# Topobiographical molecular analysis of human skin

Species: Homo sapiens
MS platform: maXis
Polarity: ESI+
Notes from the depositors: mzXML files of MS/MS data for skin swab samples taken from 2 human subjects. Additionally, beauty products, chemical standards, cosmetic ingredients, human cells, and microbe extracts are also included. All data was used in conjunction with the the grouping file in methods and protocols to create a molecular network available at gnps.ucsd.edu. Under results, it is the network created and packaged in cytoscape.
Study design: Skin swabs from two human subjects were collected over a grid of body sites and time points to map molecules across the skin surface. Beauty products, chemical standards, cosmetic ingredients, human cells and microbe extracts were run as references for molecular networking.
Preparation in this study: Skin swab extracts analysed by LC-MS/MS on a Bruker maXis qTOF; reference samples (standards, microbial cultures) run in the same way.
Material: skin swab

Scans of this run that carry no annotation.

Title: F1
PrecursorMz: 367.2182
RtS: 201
ms2:
  105.035: 8
  123.048: 9
  153.093: 8
  167.107: 9
  173.047: 8
  183.120: 7
  193.085: 11
  209.044: 8
  221.134: 8
  243.098: 9
  251.125: 29
  251.167: 8
  252.134: 10
  261.171: 9
  265.138: 8
  287.063: 8
  291.151: 14
  309.167: 11
  326.019: 9
  349.246: 9
  365.134: 100
  365.190: 37

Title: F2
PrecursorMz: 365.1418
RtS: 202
ms2:
  137.055: 36
  145.069: 38
  149.020: 34
  167.074: 45
  194.159: 34
  221.114: 38
  251.125: 100
  303.009: 33
  309.169: 33
  322.101: 29
  359.251: 38
  363.178: 47

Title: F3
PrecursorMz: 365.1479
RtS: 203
ms2:
  133.088: 64
  183.106: 72
  188.019: 58
  191.060: 81
  243.094: 61
  248.136: 56
  251.060: 58
  251.125: 75
  265.145: 53
  267.113: 53
  270.029: 58
  285.062: 56
  304.092: 42
  321.176: 58
  322.103: 58
  329.203: 53
  361.977: 53
  363.181: 100
  363.229: 61

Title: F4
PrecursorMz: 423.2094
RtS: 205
ms2:
  123.047: 8
  135.114: 8
  193.080: 8
  223.091: 100
  224.100: 12
  225.106: 14
  250.151: 8
  298.276: 11
  320.055: 8
  360.111: 8
  367.212: 11
  372.251: 8
  378.205: 9
  404.249: 11
  406.022: 8
  421.184: 6

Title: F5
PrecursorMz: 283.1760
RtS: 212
ms2:
  95.085: 7
  103.074: 14
  107.049: 100
  107.085: 8
  108.051: 13
  121.098: 6
  123.082: 6
  125.093: 7
  131.106: 8
  133.065: 8
  139.041: 8
  143.105: 6
  147.081: 7
  153.125: 7
  171.088: 6
  189.127: 17
  203.939: 6
  225.099: 6
  226.216: 6
  243.231: 8
  257.087: 7
  281.133: 7

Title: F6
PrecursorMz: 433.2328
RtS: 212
ms2:
  107.049: 37
  115.039: 10
  121.067: 12
  131.047: 51
  137.102: 9
  171.083: 9
  185.064: 12
  186.067: 9
  187.111: 24
  203.067: 29
  214.128: 11
  279.138: 12
  279.163: 9
  290.058: 11
  305.157: 17
  307.168: 100
  308.173: 34
  333.183: 13
  349.175: 24
  350.178: 13
  361.181: 41
  379.199: 12

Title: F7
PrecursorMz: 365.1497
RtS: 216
ms2:
  145.074: 67
  154.094: 50
  171.099: 52
  185.113: 52
  204.069: 45
  211.119: 50
  223.057: 52
  235.199: 45
  249.106: 88
  280.062: 45
  309.165: 48
  311.207: 55
  317.212: 48
  348.120: 45
  348.187: 55
  349.203: 40
  363.172: 100

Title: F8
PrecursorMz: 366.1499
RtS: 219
ms2:
  165.086: 60
  196.105: 60
  202.100: 66
  225.117: 57
  225.152: 63
  264.947: 54
  266.116: 54
  267.159: 100
  289.138: 60
  326.119: 57
  348.102: 71
  350.100: 54
  350.874: 60
  351.217: 66
  364.173: 40
  364.220: 57

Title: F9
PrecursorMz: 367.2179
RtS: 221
ms2:
  101.062: 8
  137.948: 9
  143.081: 8
  151.146: 9
  157.090: 10
  195.099: 14
  243.102: 8
  245.123: 8
  249.149: 8
  267.152: 8
  286.077: 7
  297.185: 9
  297.226: 8
  321.254: 9
  347.164: 6
  360.258: 10
  365.138: 100
  365.195: 12

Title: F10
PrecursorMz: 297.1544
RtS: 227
ms2:
  97.106: 7
  103.075: 7
  117.091: 8
  125.057: 10
  133.152: 8
  184.092: 7
  199.070: 7
  209.118: 22
  211.076: 15
  237.086: 12
  239.232: 22
  245.101: 8
  251.164: 9
  257.199: 7
  257.247: 100
  258.250: 11
  259.205: 7
  275.257: 8
  279.138: 17
  281.045: 10
  290.167: 8
  295.185: 8

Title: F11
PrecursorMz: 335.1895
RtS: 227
ms2:
  150.066: 38
  167.066: 71
  169.087: 59
  199.020: 68
  220.033: 59
  221.158: 59
  251.114: 59
  265.135: 79
  305.092: 76
  331.208: 56
  333.170: 100
  333.237: 71

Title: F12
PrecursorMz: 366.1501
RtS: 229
ms2:
  123.053: 92
  127.073: 88
  170.992: 84
  177.098: 84
  195.115: 80
  203.099: 80
  205.107: 100
  217.079: 80
  231.083: 84
  234.197: 84
  240.149: 80
  243.107: 80
  262.094: 84
  263.122: 96
  331.191: 72

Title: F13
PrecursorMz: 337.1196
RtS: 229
ms2:
  101.949: 57
  105.036: 86
  137.058: 41
  160.993: 39
  179.000: 51
  215.016: 41
  221.957: 51
  232.118: 49
  235.974: 39
  247.050: 45
  257.981: 37
  279.050: 80
  297.059: 100
  305.068: 49
  312.029: 35
  326.047: 29
  332.073: 43
  335.029: 39
  335.182: 94

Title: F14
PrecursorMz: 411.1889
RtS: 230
ms2:
  109.065: 4
  121.023: 3
  143.105: 4
  147.114: 4
  181.078: 4
  201.039: 4
  209.150: 4
  211.137: 4
  215.098: 5
  217.082: 100
  218.085: 21
  219.088: 4
  224.077: 4
  224.107: 4
  255.146: 4
  289.151: 4
  305.057: 6
  311.120: 7
  359.102: 5
  375.252: 6
  400.349: 4
  409.247: 5

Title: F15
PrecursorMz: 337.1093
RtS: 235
ms2:
  123.117: 7
  192.114: 11
  234.145: 9
  236.121: 7
  277.142: 7
  289.070: 9
  309.012: 8
  335.184: 11
  337.106: 100

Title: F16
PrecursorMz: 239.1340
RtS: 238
ms2:
  105.033: 51
  106.035: 9
  163.075: 100
  164.079: 15

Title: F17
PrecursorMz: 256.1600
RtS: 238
ms2:
  98.102: 5
  103.073: 9
  105.032: 28
  117.093: 6
  131.105: 5
  135.117: 9
  143.107: 5
  158.966: 5
  159.132: 5
  163.075: 100
  164.077: 22
  165.080: 8
  165.167: 5
  173.010: 5
  179.037: 5
  191.054: 5
  209.153: 5
  214.920: 5
  231.939: 5
  239.127: 8
  240.140: 6
  244.134: 5

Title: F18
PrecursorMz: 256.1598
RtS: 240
ms2:
  103.072: 6
  105.032: 40
  117.091: 6
  123.115: 7
  163.074: 100
  164.076: 19
  173.151: 12
  213.038: 6
  239.134: 11

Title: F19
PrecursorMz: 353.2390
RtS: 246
ms2:
  149.061: 25
  157.089: 26
  162.029: 29
  173.065: 23
  173.094: 23
  191.016: 24
  195.096: 25
  202.103: 32
  211.127: 23
  237.924: 24
  247.135: 30
  249.145: 26
  259.087: 26
  260.096: 33
  271.167: 25
  276.881: 25
  289.107: 31
  315.193: 29
  321.201: 24
  330.091: 27
  331.219: 23
  351.214: 100

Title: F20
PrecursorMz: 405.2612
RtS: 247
ms2:
  97.106: 4
  125.093: 4
  143.107: 5
  144.109: 5
  171.102: 7
  189.112: 11
  199.131: 5
  217.143: 23
  218.151: 4
  227.127: 19
  228.140: 8
  245.140: 23
  246.135: 7
  291.866: 5
  313.202: 5
  369.228: 14
  370.225: 7
  383.236: 5
  387.237: 100
  388.241: 18
  403.169: 4
  403.214: 5

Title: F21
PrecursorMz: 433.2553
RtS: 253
ms2:
  107.083: 10
  125.093: 12
  171.105: 14
  189.115: 13
  227.127: 39
  237.083: 8
  245.137: 100
  246.137: 12
  252.101: 8
  253.143: 9
  261.104: 12
  263.151: 8
  276.894: 8
  280.219: 8
  318.204: 9
  377.200: 9
  379.249: 8
  397.221: 26
  415.233: 61
  416.238: 19
  417.272: 10
  433.253: 13

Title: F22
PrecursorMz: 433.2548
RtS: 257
ms2:
  91.055: 5
  97.102: 9
  105.070: 5
  106.071: 6
  107.085: 7
  125.098: 10
  153.088: 5
  171.098: 9
  189.110: 6
  193.060: 5
  209.110: 5
  227.127: 82
  228.131: 18
  245.138: 53
  246.141: 9
  259.061: 5
  354.087: 5
  397.219: 40
  398.222: 13
  399.223: 6
  415.231: 100
  416.234: 26

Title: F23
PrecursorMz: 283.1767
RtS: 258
ms2:
  100.075: 7
  105.069: 7
  107.048: 100
  107.083: 7
  108.051: 12
  109.098: 7
  113.128: 9
  114.096: 8
  133.063: 23
  135.075: 9
  139.112: 7
  141.093: 8
  147.080: 18
  167.148: 8
  169.159: 8
  173.154: 8
  181.158: 8
  189.125: 12
  246.878: 7
  249.139: 7
  249.186: 7
  261.110: 9

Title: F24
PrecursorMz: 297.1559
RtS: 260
ms2:
  105.033: 4
  107.049: 100
  108.052: 8
  133.062: 13
  137.135: 4
  139.006: 4
  139.076: 4
  145.124: 5
  164.157: 5
  180.018: 5
  195.074: 5
  233.185: 4
  239.233: 9
  251.111: 5
  255.169: 4
  257.246: 34
  258.249: 20
  273.135: 4
  275.077: 9
  275.254: 6
  276.085: 6
  281.178: 5

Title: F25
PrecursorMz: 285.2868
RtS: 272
ms2:
  89.057: 53
  101.094: 86
  115.075: 100
  125.086: 58
  135.117: 36
  139.108: 47
  163.147: 53
  177.161: 61
  187.167: 53
  188.174: 58
  191.189: 53
  205.022: 61
  215.200: 47
  243.231: 64
  247.234: 75
  278.122: 42

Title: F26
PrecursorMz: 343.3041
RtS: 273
ms2:
  105.034: 6
  163.073: 14
  240.232: 100
  241.234: 18

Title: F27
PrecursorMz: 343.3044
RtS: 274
ms2:
  105.033: 4
  163.075: 12
  164.078: 3
  240.232: 100
  241.236: 18

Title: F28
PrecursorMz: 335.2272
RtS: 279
ms2:
  149.056: 67
  150.061: 58
  151.061: 79
  164.922: 88
  168.983: 88
  169.086: 83
  201.095: 83
  214.171: 83
  310.124: 100
  313.208: 88
  328.269: 88
  332.987: 88
  333.176: 79
  333.248: 92

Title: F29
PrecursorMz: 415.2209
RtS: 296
ms2:
  91.061: 8
  105.074: 7
  107.048: 6
  107.086: 7
  119.086: 100
  120.088: 16
  131.969: 6
  135.079: 12
  158.961: 6
  173.118: 6
  175.988: 8
  183.133: 7
  219.168: 7
  279.128: 8
  285.131: 8
  314.202: 6
  334.269: 7
  335.936: 6
  369.215: 7
  372.234: 6
  395.365: 6
  413.386: 7

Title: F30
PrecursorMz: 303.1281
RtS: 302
ms2:
  95.085: 62
  99.041: 71
  113.059: 59
  137.053: 76
  143.100: 62
  151.112: 68
  181.089: 65
  217.126: 59
  237.057: 56
  241.905: 85
  244.044: 62
  273.188: 59
  281.882: 71
  287.167: 100

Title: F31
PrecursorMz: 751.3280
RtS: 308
ms2:
  132.955: 8
  165.096: 8
  212.067: 7
  219.117: 7
  229.135: 7
  259.093: 7
  260.048: 8
  303.113: 8
  315.095: 8
  335.221: 7
  337.224: 6
  338.102: 8
  415.216: 7
  420.120: 7
  437.194: 100
  438.083: 8
  438.197: 41
  439.204: 18
  440.220: 7
  458.217: 7
  469.344: 7
  520.651: 6

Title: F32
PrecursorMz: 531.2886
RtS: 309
ms2:
  107.085: 4
  117.070: 4
  119.050: 4
  119.085: 100
  120.088: 19
  133.064: 23
  135.082: 10
  157.053: 4
  157.094: 5
  217.121: 10
  243.105: 7
  261.110: 4
  263.126: 22
  264.130: 6
  265.137: 4
  277.107: 4
  279.122: 4
  369.123: 4
  397.202: 13
  411.181: 5
  412.175: 5
  434.183: 4

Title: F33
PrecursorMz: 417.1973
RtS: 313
ms2:
  91.049: 29
  103.052: 34
  105.068: 34
  119.086: 100
  120.092: 38
  135.084: 30
  136.087: 36
  149.098: 32
  177.092: 55
  229.026: 29
  235.050: 36
  264.038: 30
  301.958: 33
  345.928: 29
  415.225: 30

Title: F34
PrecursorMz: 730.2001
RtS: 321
ms2:
  105.033: 10
  123.079: 6
  149.059: 24
  160.989: 15
  179.003: 10
  189.026: 7
  197.014: 9
  199.081: 7
  224.100: 6
  232.124: 7
  239.032: 6
  316.961: 8
  333.223: 7
  345.068: 8
  415.750: 6
  416.064: 64
  417.063: 13
  419.253: 9
  434.074: 100
  435.080: 16
  446.235: 6
  576.230: 6

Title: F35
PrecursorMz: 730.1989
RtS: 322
ms2:
  101.953: 9
  105.032: 31
  133.086: 9
  149.059: 22
  150.063: 13
  178.998: 13
  197.011: 22
  215.025: 18
  267.042: 8
  275.209: 9
  284.068: 8
  316.319: 12
  337.106: 11
  413.267: 9
  414.219: 8
  415.033: 12
  416.064: 85
  417.070: 14
  418.051: 11
  434.076: 100
  435.081: 30
  614.238: 8

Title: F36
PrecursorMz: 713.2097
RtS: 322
ms2:
  105.035: 13
  149.058: 11
  170.945: 7
  179.000: 25
  197.013: 7
  215.020: 18
  267.048: 18
  269.037: 9
  285.055: 9
  301.105: 8
  337.105: 10
  351.116: 8
  399.074: 100
  399.891: 9
  400.081: 49
  401.070: 13
  401.113: 7
  417.084: 32
  418.087: 7
  420.062: 7
  643.392: 9
  695.423: 7

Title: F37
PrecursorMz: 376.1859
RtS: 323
ms2:
  95.083: 3
  105.033: 17
  109.067: 4
  127.106: 4
  140.117: 4
  146.074: 4
  149.059: 100
  149.113: 4
  150.063: 16
  150.983: 3
  230.071: 6
  273.075: 3
  313.336: 3
  337.103: 14
  343.244: 7

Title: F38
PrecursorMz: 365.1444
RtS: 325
ms2:
  105.037: 44
  107.969: 41
  145.026: 31
  145.095: 31
  197.056: 33
  243.097: 26
  323.160: 100
  325.168: 38
  326.173: 34
  327.118: 33
  331.190: 38
  333.964: 34
  349.273: 39
  349.319: 38
  356.686: 34

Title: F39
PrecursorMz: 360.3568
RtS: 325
ms2:
  105.032: 20
  106.037: 13
  117.069: 10
  149.058: 7
  159.968: 9
  163.074: 100
  165.078: 8
  179.088: 8
  224.953: 12
  250.087: 9
  261.152: 10
  299.314: 9
  301.181: 8
  323.228: 8
  343.225: 8

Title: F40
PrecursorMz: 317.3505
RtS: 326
ms2:
  97.100: 4
  105.033: 8
  107.039: 11
  119.044: 4
  123.117: 5
  125.135: 5
  149.059: 100
  150.062: 23
  151.108: 4
  158.120: 4
  163.114: 6
  165.131: 5
  180.888: 4
  194.031: 5
  202.066: 4
  205.136: 5
  205.158: 5
  210.037: 4
  244.917: 5
  282.256: 4
  299.272: 5
  315.232: 5

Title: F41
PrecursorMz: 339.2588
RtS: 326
ms2:
  97.968: 3
  99.959: 3
  105.034: 4
  115.953: 3
  125.995: 3
  159.972: 6
  168.018: 4
  173.042: 3
  174.000: 3
  199.065: 3
  211.969: 3
  219.034: 4
  223.099: 5
  230.120: 4
  231.140: 3
  248.123: 3
  253.112: 3
  301.174: 4
  337.105: 100

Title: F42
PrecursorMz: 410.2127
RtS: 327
ms2:
  94.978: 75
  107.083: 71
  119.083: 68
  133.033: 68
  177.095: 79
  177.122: 68
  183.107: 86
  185.116: 68
  196.052: 71
  239.158: 68
  268.167: 71
  318.208: 86
  323.166: 100
  324.176: 68
  349.223: 54
  375.141: 68
  378.197: 68
  379.195: 79
  408.325: 79

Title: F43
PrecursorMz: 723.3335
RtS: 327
ms2:
  138.088: 6
  169.099: 7
  215.138: 6
  219.131: 6
  227.165: 6
  337.104: 100
  338.108: 35
  339.110: 18
  339.236: 5
  346.205: 6
  354.092: 8
  367.189: 7
  375.256: 6
  409.153: 6
  409.199: 17
  562.765: 8
  632.416: 6
  645.287: 6
  645.323: 9
  667.369: 6
  695.916: 6
  721.127: 6

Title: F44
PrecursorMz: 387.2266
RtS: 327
ms2:
  74.924: 7
  95.085: 9
  107.050: 9
  133.072: 7
  135.079: 10
  144.058: 8
  145.062: 8
  168.916: 7
  173.096: 23
  174.099: 10
  174.165: 8
  175.110: 11
  191.106: 100
  191.863: 8
  192.111: 12
  207.031: 7
  237.146: 24
  263.167: 8
  291.194: 7
  335.289: 7
  342.939: 8
  373.137: 9

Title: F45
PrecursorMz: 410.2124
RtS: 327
ms2:
  133.982: 73
  162.011: 92
  177.164: 100
  205.116: 73
  225.060: 77
  301.129: 73
  305.193: 81
  320.019: 77
  323.167: 73
  323.223: 54
  331.212: 88
  348.766: 73
  373.229: 81
  389.182: 77
  403.202: 85
  407.297: 77
  408.196: 77

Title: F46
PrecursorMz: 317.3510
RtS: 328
ms2:
  103.952: 10
  105.033: 21
  132.914: 8
  146.959: 8
  149.059: 100
  150.063: 19
  157.963: 8
  159.966: 11
  160.965: 8
  205.193: 8
  210.063: 8
  212.081: 6
  213.189: 8
  214.168: 10
  224.069: 6
  263.199: 8
  268.903: 7
  279.228: 8
  286.924: 9
  293.154: 7
  300.071: 8
  315.153: 5

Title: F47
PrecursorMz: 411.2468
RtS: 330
ms2:
  151.005: 83
  177.091: 96
  205.116: 79
  227.039: 100
  241.034: 96
  243.100: 96
  248.139: 79
  261.216: 79
  280.235: 79
  291.166: 79
  307.155: 92
  352.188: 58
  370.044: 83
  387.204: 54

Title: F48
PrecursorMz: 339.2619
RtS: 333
ms2:
  133.975: 6
  181.865: 6
  212.086: 8
  245.098: 6
  253.111: 6
  280.235: 6
  298.908: 6
  304.311: 6
  337.000: 6
  337.104: 100
  337.196: 4
  337.232: 8
  337.265: 4
  337.365: 6

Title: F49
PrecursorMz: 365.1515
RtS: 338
ms2:
  165.124: 24
  217.190: 28
  249.139: 27
  256.215: 24
  267.159: 29
  275.889: 23
  281.258: 24
  305.186: 35
  308.097: 30
  331.172: 28
  363.154: 100

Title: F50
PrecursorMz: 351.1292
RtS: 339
ms2:
  115.964: 63
  138.975: 63
  151.144: 80
  169.125: 100
  171.094: 70
  267.939: 63
  301.181: 63
  318.123: 70
  327.161: 70
  331.303: 43
  340.195: 97
  349.186: 63

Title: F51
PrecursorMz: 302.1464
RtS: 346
ms2:
  105.032: 35
  106.034: 7
  113.064: 7
  135.116: 7
  163.075: 100
  164.077: 15
  167.107: 8
  237.219: 6
  239.894: 10
  246.906: 6
  267.148: 7
  270.291: 7
  285.277: 4

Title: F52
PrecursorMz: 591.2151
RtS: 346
ms2:
  105.033: 7
  108.085: 5
  161.011: 6
  179.141: 6
  185.097: 7
  190.118: 6
  197.126: 7
  231.119: 5
  254.934: 8
  275.116: 6
  289.094: 6
  290.150: 6
  304.152: 6
  307.093: 100
  307.242: 7
  308.095: 31
  414.207: 6
  539.107: 6
  543.228: 6
  553.091: 7
  588.367: 11
  589.352: 6

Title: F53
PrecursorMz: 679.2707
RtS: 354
ms2:
  105.033: 8
  108.091: 8
  128.142: 7
  164.983: 7
  203.105: 7
  265.180: 7
  317.180: 6
  335.191: 6
  337.106: 100
  337.180: 8
  338.103: 15
  339.109: 6
  353.180: 7
  357.310: 8
  365.134: 41
  365.181: 7
  366.137: 11
  367.133: 8
  497.697: 7
  637.283: 7
  676.315: 7
  677.324: 6

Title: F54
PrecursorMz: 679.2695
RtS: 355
ms2:
  78.917: 4
  163.076: 4
  181.017: 5
  205.047: 4
  209.075: 4
  223.135: 6
  332.882: 4
  337.106: 100
  338.107: 12
  338.177: 7
  338.258: 5
  339.105: 4
  341.193: 4
  364.945: 4
  365.135: 50
  366.137: 13
  435.055: 4
  478.324: 4
  528.309: 5
  572.128: 4
  663.502: 4
  677.419: 6

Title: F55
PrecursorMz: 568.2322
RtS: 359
ms2:
  105.035: 20
  106.036: 14
  110.097: 5
  119.089: 6
  121.065: 6
  149.059: 100
  151.063: 5
  154.091: 5
  160.991: 5
  186.078: 5
  193.086: 74
  209.075: 5
  321.165: 5
  341.103: 80
  342.103: 11
  343.109: 6
  396.235: 5
  431.174: 6
  444.125: 6
  482.691: 5
  505.886: 5
  519.214: 5

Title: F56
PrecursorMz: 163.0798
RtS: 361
ms2:
  104.936: 3
  105.034: 100
  106.038: 10

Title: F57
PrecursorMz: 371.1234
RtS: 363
ms2:
  105.033: 100
  106.035: 15
  123.042: 4
  163.075: 81
  164.078: 25
  167.982: 5
  193.005: 5
  206.994: 6
  213.982: 4
  222.010: 4
  239.017: 5
  258.019: 4
  301.005: 6
  310.090: 10
  310.117: 5
  317.056: 5
  319.045: 4
  334.015: 6
  359.040: 4
  368.145: 7
  369.111: 7
  369.261: 4

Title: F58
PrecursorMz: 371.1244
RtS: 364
ms2:
  105.033: 99
  106.037: 14
  107.037: 7
  163.074: 100
  164.079: 31
  190.998: 8
  191.112: 6
  209.006: 8
  213.991: 7
  223.108: 6
  239.010: 7
  293.030: 16
  293.059: 8
  294.044: 8
  295.046: 12
  309.096: 12
  310.093: 9
  311.063: 6
  319.013: 7
  341.023: 6
  368.137: 14
  369.113: 18

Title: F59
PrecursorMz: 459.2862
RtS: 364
ms2:
  105.035: 12
  107.049: 18
  135.080: 13
  163.075: 34
  173.096: 13
  174.100: 9
  191.105: 100
  192.110: 12
  253.141: 8
  269.068: 6
  270.015: 6
  309.203: 19
  310.051: 11
  310.211: 6
  323.164: 12
  328.060: 17
  334.009: 7
  336.048: 6
  338.042: 14
  362.140: 8
  414.076: 17
  415.075: 7

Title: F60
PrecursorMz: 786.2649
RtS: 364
ms2:
  105.033: 16
  106.034: 8
  151.102: 9
  155.105: 8
  163.077: 12
  197.012: 8
  248.976: 8
  315.204: 8
  340.067: 12
  362.121: 8
  365.127: 9
  399.240: 8
  442.084: 8
  444.095: 100
  445.099: 20
  446.098: 14
  447.252: 9
  462.105: 90
  463.110: 9
  606.816: 9
  615.166: 8
  742.315: 9

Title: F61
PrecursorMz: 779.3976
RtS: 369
ms2:
  105.031: 7
  121.096: 8
  169.998: 7
  185.116: 8
  197.014: 7
  208.122: 8
  238.142: 7
  293.209: 7
  293.921: 7
  335.211: 7
  365.135: 100
  366.137: 39
  367.159: 8
  368.020: 7
  437.232: 11
  438.207: 5
  474.202: 8
  554.767: 8
  650.695: 8
  655.211: 8
  763.426: 7

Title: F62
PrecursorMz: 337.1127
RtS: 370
ms2:
  105.033: 100
  114.064: 49
  128.985: 49
  231.065: 54
  317.247: 49
  319.269: 54

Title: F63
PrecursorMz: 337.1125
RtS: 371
ms2:
  109.100: 67
  111.115: 67
  151.991: 70
  159.052: 97
  205.190: 77
  215.101: 73
  239.054: 63
  243.070: 63
  245.048: 63
  253.929: 70
  269.089: 73
  303.161: 87
  305.165: 100
  313.097: 63
  335.128: 60
  335.200: 53
